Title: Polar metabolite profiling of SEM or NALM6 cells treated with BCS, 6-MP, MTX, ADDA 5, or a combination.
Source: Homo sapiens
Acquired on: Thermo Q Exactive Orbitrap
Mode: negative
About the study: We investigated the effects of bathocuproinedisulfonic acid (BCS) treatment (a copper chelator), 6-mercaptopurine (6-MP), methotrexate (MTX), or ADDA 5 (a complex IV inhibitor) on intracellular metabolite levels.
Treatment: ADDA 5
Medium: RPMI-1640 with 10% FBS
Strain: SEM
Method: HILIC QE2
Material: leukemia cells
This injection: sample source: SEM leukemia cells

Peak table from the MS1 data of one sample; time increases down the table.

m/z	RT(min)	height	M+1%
322.047	8.59	2.5e5	-
275.041	8.59	2.4e5	-
378.049	8.59	2.3e5	-
297.006	8.59	2.3e5	-
540.085	8.59	2.2e5	-
423.006	8.59	2.2e5	-
314.021	8.59	2.1e5	-
405.048	8.59	2.1e5	-
459.058	8.59	2.0e5	-
312.010	8.59	2.0e5	-
236.078	8.59	2.0e5	-
323.062	8.61	1.1e6	-
344.031	8.61	1.1e6	-
320.063	8.61	3.2e6	-
409.043	8.61	1.0e6	22
313.018	8.61	5.8e5	-
301.037	8.61	5.5e5	-
358.039	8.61	3.1e5	-
289.030	8.61	3.0e5	-
466.085	8.61	2.8e5	-
406.044	8.61	2.7e5	-
304.068	8.61	2.5e5	-
401.056	8.61	2.3e5	-
364.042	8.66	9.0e5	25
226.013	8.66	5.9e5	-
586.993	8.66	3.0e5	-
380.037	8.66	2.9e5	-
495.080	8.66	2.2e5	-
258.985	8.66	2.1e5	-
367.052	8.66	2.0e5	-
398.058	8.66	2.0e5	-
321.066	8.68	4.0e5	33
408.047	8.68	3.9e5	-
281.028	8.68	2.7e5	-
512.090	8.68	2.2e5	14
143.000	8.68	3.5e6	-
145.025	8.68	2.0e6	-
182.989	8.68	1.3e6	-
174.042	8.68	8.5e5	-
208.987	8.68	6.8e5	-
